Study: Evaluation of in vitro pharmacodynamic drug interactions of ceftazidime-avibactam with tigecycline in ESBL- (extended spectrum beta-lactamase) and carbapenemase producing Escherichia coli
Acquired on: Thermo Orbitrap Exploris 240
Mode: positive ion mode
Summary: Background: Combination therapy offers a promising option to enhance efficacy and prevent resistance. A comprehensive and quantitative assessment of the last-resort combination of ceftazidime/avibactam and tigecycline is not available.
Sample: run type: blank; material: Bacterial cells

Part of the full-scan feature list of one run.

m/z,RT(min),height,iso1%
104.070,17.27,1.1e6,-
542.248,17.27,8.4e4,-
605.318,17.27,7.6e4,-
152.070,17.27,4.6e4,-
122.083,17.29,3.0e5,-
133.098,17.29,4.1e4,-
61.011,17.29,3.5e4,-
252.170,17.29,3.5e4,-
85.084,17.29,3.5e4,-
181.097,17.31,1.0e5,-
247.108,17.31,6.9e4,-
269.149,17.31,3.9e4,-
605.652,17.32,9.3e4,60
266.161,17.34,8.4e4,-
228.419,17.34,6.4e4,-
134.035,17.34,3.7e4,-
228.417,17.35,7.6e4,-
85.076,17.35,3.9e4,-
147.076,17.35,3.9e4,-
186.112,17.35,3.2e4,-
74.060,17.37,7.3e5,-
508.827,17.37,6.4e4,-
467.801,17.37,5.9e4,-
488.822,17.37,5.1e4,-
513.737,17.37,4.6e4,-
147.081,17.37,4.0e4,-
178.061,17.37,3.8e4,-
285.144,17.37,3.3e4,-
490.817,17.38,2.5e5,23
121.065,17.38,7.8e4,-
76.094,17.38,4.7e4,-
221.095,17.38,3.9e4,-
74.096,17.40,4.0e5,-
76.039,17.40,2.4e5,-
486.822,17.40,6.2e4,-
110.060,17.40,3.3e4,-
132.098,17.41,5.5e4,-
271.201,17.41,5.3e4,-
122.100,17.41,3.4e4,-
146.165,17.43,1.1e5,-
122.071,17.43,3.9e4,-
183.092,17.43,3.8e4,-
102.091,17.43,3.8e4,-
286.176,17.43,3.5e4,-
527.849,17.44,1.2e5,40
504.833,17.44,9.0e4,-
125.107,17.44,4.2e4,-
100.076,17.47,7.4e5,-
526.431,17.47,3.9e4,-
468.389,17.47,3.6e4,-
231.134,17.47,3.5e4,-
253.154,17.47,3.4e4,-
115.086,17.49,4.9e5,-
559.516,17.49,3.5e4,-
180.077,17.51,3.7e4,-
160.133,17.51,3.5e4,-
145.105,17.51,3.5e4,-
86.098,17.51,3.5e4,-
194.129,17.51,3.3e4,-
208.108,17.52,3.7e4,-
317.149,17.52,3.3e4,-
116.068,17.55,1.6e5,-
122.078,17.55,1.0e5,-
195.088,17.55,3.6e4,-
84.081,17.57,3.0e5,-
122.071,17.58,4.4e4,-
817.609,17.58,4.1e4,-
161.092,17.58,3.9e4,-
61.011,17.58,3.4e4,-
132.098,17.60,6.1e4,-
288.192,17.61,3.9e4,-
512.415,17.61,3.6e4,-
285.217,17.63,4.2e4,-
98.096,17.63,3.5e4,-
707.490,17.64,5.1e4,51
209.103,17.64,3.5e4,-
116.068,17.66,1.7e5,-
131.053,17.66,4.3e4,-
778.915,17.66,3.9e4,-
100.076,17.67,7.7e5,-
593.597,17.67,4.9e4,-
611.627,17.67,4.2e4,-
292.173,17.67,3.5e4,-
229.100,17.67,3.5e4,-
106.068,17.69,4.7e4,-
836.956,17.69,4.6e4,-
84.081,17.71,3.4e5,-
338.207,17.71,4.6e4,-
817.943,17.71,4.4e4,-
117.068,17.72,8.5e4,-
186.124,17.72,4.3e4,-
109.076,17.72,3.6e4,-
104.070,17.74,1.1e6,-
106.050,17.74,6.1e5,-
304.176,17.74,3.2e4,-
132.065,17.75,1.3e6,-
856.304,17.75,6.8e4,-
134.071,17.75,5.2e4,-
798.261,17.75,3.7e4,-
570.456,17.75,3.5e4,-
317.149,17.75,3.3e4,-
74.060,17.77,8.1e5,-
148.077,17.77,1.2e5,-
228.418,17.77,6.3e4,-
817.274,17.78,5.5e4,-
895.667,17.78,3.3e4,-
147.113,17.80,7.6e5,-
74.096,17.80,4.2e5,-
797.927,17.80,4.1e4,-
133.098,17.80,3.4e4,-
74.060,17.81,6.7e5,-
121.065,17.81,9.0e4,-
895.332,17.81,4.4e4,-
103.058,17.81,3.6e4,-
166.081,17.81,3.5e4,-
856.638,17.83,6.1e4,-
894.998,17.83,5.6e4,-
837.290,17.83,4.9e4,-
855.968,17.83,4.0e4,-
646.737,17.83,3.7e4,-
132.065,17.84,1.3e6,-
875.985,17.84,6.0e4,-
176.111,17.84,3.6e4,-
104.070,17.86,1.1e6,-
60.044,17.86,3.0e5,-
690.267,17.86,4.3e4,-
68.049,17.86,3.6e4,-
180.077,17.86,3.3e4,-
494.811,17.88,1.9e5,-
70.066,17.88,5.5e4,-
675.506,17.88,5.3e4,-
239.114,17.88,4.3e4,-
112.112,17.88,3.4e4,-
734.050,17.89,6.7e4,-
180.102,17.89,3.7e4,-
690.017,17.91,4.5e4,111
263.142,17.91,4.3e4,-
661.247,17.91,4.2e4,-
763.071,17.92,6.0e4,-
875.651,17.92,5.6e4,-
188.128,17.92,3.4e4,-
168.092,17.92,3.3e4,-
132.065,17.94,1.2e6,-
76.039,17.94,3.3e5,-
74.096,17.95,3.8e5,-
704.778,17.95,6.8e4,53
676.258,17.95,3.9e4,-
183.084,17.95,3.8e4,-
341.207,17.95,3.2e4,-
733.799,17.97,7.1e4,-
719.539,17.97,5.7e4,58
445.794,17.97,4.5e4,-
527.849,17.98,9.9e5,31
490.817,17.98,7.3e5,17
100.076,17.98,6.1e5,-
504.833,17.98,5.1e5,26
486.822,17.98,4.0e5,27
525.854,17.98,1.6e5,27
508.827,17.98,1.4e5,-
467.801,17.98,1.3e5,-
494.811,17.98,1.2e5,-
523.854,17.98,1.0e5,-
481.817,17.98,7.7e4,-
719.288,17.98,7.3e4,89
705.028,17.98,7.2e4,-
777.330,17.98,6.6e4,-
484.827,17.98,6.5e4,-
531.843,17.98,6.2e4,-
507.844,17.98,5.2e4,-
894.664,17.98,3.4e4,-
628.193,17.98,3.3e4,-
120.081,18.00,8.5e5,-
502.838,18.00,8.1e4,-
166.089,18.00,7.8e4,-
748.309,18.00,6.0e4,112
90.055,18.00,5.4e4,-
704.527,18.00,5.0e4,-
133.099,18.00,4.4e4,-
132.065,18.01,1.3e6,-
74.060,18.01,6.8e5,-
734.301,18.01,4.7e4,-
806.100,18.03,3.5e4,-
122.078,18.04,1.1e5,-
762.820,18.04,7.0e4,84
122.071,18.04,4.4e4,-
221.095,18.06,3.3e4,-
74.096,18.08,4.2e5,-
748.058,18.08,4.6e4,139
200.128,18.08,3.5e4,-
241.118,18.08,3.4e4,-
778.082,18.09,4.5e4,-
777.831,18.09,4.4e4,-
763.572,18.09,3.7e4,-
76.039,18.11,3.8e5,-
806.602,18.11,5.6e4,-
820.861,18.11,5.2e4,-
806.351,18.14,4.8e4,73
791.840,18.15,7.2e4,79
777.079,18.15,5.6e4,148
792.091,18.15,5.3e4,-
